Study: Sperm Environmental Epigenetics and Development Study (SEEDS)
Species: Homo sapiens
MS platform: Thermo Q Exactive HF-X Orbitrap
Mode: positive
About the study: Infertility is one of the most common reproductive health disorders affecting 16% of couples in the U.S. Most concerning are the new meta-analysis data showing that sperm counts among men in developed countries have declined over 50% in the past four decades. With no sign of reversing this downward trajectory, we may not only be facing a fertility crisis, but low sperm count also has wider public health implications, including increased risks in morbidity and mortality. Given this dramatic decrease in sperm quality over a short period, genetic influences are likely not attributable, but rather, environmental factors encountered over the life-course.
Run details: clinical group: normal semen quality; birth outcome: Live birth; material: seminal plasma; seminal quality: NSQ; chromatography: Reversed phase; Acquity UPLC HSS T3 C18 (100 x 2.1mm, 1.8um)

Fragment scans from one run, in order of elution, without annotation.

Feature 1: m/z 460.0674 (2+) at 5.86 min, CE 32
<mass_to_charge>70.0652 72.0807 84.0442 84.0810 86.0964 101.0712 102.0546 110.0716 129.1029 130.0498 141.1014 147.0773 147.1121 151.0846 169.0982 171.1494 201.1240 209.0974 226.1185 261.1544 302.6671 302.7679 314.7736 367.1844 425.2126 451.2262 509.2597 668.3668</mass_to_charge>
<rel_int>516 354 440 799 673 205 114 999 676 292 170 208 122 130 130 216 147 121 178 291 99 132 103 165 137 173 127 106</rel_int>

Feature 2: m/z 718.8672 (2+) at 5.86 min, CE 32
<mass_to_charge>101.0717 110.0715 115.0867 129.1027 130.0507 147.0776 155.0924 173.1297 187.1098 460.2791 501.2631 544.7914 558.7818 559.2939 588.3029 602.2981 629.2968 652.3427 654.8221 655.3293 661.3524 661.8514 677.3438 701.3494 709.8586 710.3599 718.8691 772.4048</mass_to_charge>
<rel_int>26 306 22 99 44 44 22 31 60 111 34 54 74 21 27 24 21 32 53 21 115 42 27 21 65 53 999 21</rel_int>

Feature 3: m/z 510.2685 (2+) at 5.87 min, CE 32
<mass_to_charge>72.0809 74.0599 84.0441 84.0808 86.0965 101.0710 102.0548 103.9658 110.0716 129.1024 130.0510 130.0859 147.0761 185.1653 187.1448 197.1279 215.1406 422.2035 499.2577 551.2452 551.8056 552.2981 571.2793 571.6116 601.3224 661.3279 680.2732</mass_to_charge>
<rel_int>391 47 276 333 999 130 126 57 435 401 92 54 58 76 169 77 97 65 121 76 84 79 229 131 133 65 77</rel_int>

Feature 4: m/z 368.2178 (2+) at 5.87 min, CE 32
<mass_to_charge>53.2319 61.9267 70.0652 76.8359 77.3649 80.4190 84.0810 110.0714 129.1023 130.0864 213.1247 215.9114 239.1192 248.1603 302.7932 315.1938 341.1961 350.2120 359.2167 442.2658 460.2781</mass_to_charge>
<rel_int>99 93 113 92 97 114 999 583 361 190 101 93 154 111 132 195 115 147 296 194 197</rel_int>

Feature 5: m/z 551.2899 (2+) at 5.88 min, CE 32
<mass_to_charge>83.0605 84.0445 84.0810 86.0966 101.0712 102.0551 110.0715 116.0714 120.0813 129.1022 130.0499 136.0769 147.0759 161.0925 185.1651 189.0867 201.1219 215.7614 226.1161 231.0978 302.7650 599.2836 613.3095 614.3113 631.5658 631.8295 657.3144 670.8168</mass_to_charge>
<rel_int>69 766 539 933 261 140 999 107 76 703 264 130 292 132 209 87 266 79 81 75 70 138 73 91 94 85 79 88</rel_int>

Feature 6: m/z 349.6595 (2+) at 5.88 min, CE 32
<mass_to_charge>50.7467 70.0652 84.0449 84.0811 110.0716 116.0699 117.1093 129.1028 147.1136 163.0771 181.1166 187.1123 195.1141 213.1239 215.8523 223.2966 243.6400 261.0619 292.1644 321.1800 331.1894 349.6579 389.2161 486.2682 552.1934</mass_to_charge>
<rel_int>62 999 112 255 310 69 69 170 115 85 216 63 307 155 101 58 187 136 135 63 77 419 448 78 71</rel_int>

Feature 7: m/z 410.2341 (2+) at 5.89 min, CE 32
<mass_to_charge>84.0445 84.0809 102.0550 110.0714 129.1023 130.0491 130.0863 136.0759 148.0600 167.0926 178.0618 195.0871 276.1544 297.1830 315.1956 333.2079 392.7218 393.2054 401.7195 403.8906 410.2350 442.2705 460.2815 470.2369 499.2926 509.2740 527.2919 545.3034</mass_to_charge>
<rel_int>368 999 486 351 509 215 122 458 240 230 142 504 215 150 297 104 198 127 574 100 731 127 141 251 108 107 181 98</rel_int>

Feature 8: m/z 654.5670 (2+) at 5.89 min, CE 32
<mass_to_charge>101.0707 102.0545 110.0717 129.1022 130.0496 136.0756 147.0771 155.0936 173.1316 184.1072 185.1644 186.1661 186.6994 201.1255 213.1602 215.1375 581.2598 622.8508 640.8451 642.8010 645.3290 646.2983 647.9882 648.3069 651.3291 654.5765 760.3585 768.3580</mass_to_charge>
<rel_int>241 145 999 710 441 145 406 86 86 106 492 87 97 94 135 93 89 110 168 132 116 92 88 110 114 95 147 107</rel_int>

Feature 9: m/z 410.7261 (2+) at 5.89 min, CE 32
<mass_to_charge>84.0443 84.0808 86.0964 102.0551 110.0717 122.0708 129.1021 130.0503 136.0759 148.0612 167.0921 178.0600 195.0860 259.1303 276.1540 297.1854 315.1950 333.2051 392.7170 393.2099 401.7211 402.2242 410.7267 460.2794 470.2347 509.2737 527.2828 545.3021</mass_to_charge>
<rel_int>163 309 37 215 122 39 134 87 100 105 81 62 176 35 84 55 116 47 45 56 211 85 999 36 87 36 61 50</rel_int>

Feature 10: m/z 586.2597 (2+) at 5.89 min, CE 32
<mass_to_charge>84.0443 84.0810 86.0966 88.0392 101.0708 110.0715 129.1022 136.0759 141.1023 156.1022 175.1188 187.1450 201.1236 229.1175 253.0933 357.6686 462.2439 463.6938 472.2072 528.7471 534.2386 577.2673 577.7437 578.2586 586.2618 714.3373 829.3590 943.4097</mass_to_charge>
<rel_int>70 82 263 51 43 352 99 80 50 63 88 50 456 60 78 70 125 37 123 38 41 136 68 49 999 99 40 89</rel_int>

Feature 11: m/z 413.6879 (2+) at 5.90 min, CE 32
<mass_to_charge>70.0653 84.0445 84.0808 86.0967 102.0551 110.0712 115.0875 129.0669 129.1021 195.0775 229.1549 255.1089 272.1346 301.1411 358.1857 377.8517 383.5264 383.8601 386.1779 389.5275 389.8646 390.6815 434.6999 484.1797 553.2026 581.1793 598.2208 599.2321</mass_to_charge>
<rel_int>999 760 429 78 97 169 56 124 190 55 267 65 62 115 56 88 103 97 104 185 61 56 63 56 72 60 244 60</rel_int>

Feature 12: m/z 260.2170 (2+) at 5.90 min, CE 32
<mass_to_charge>50.9999 58.0652 84.0809 100.1121 107.6539 112.1115 122.0963 168.9255 183.9116 185.9269 187.0979 201.9227 203.9387 213.9214 213.9632 214.1718 227.9396 231.9706 242.7000 251.1998 251.7037 252.2081 301.2216 391.2988 462.3722</mass_to_charge>
<rel_int>57 274 352 78 66 376 81 95 236 126 74 110 186 133 131 101 230 157 123 97 999 363 77 242 107</rel_int>
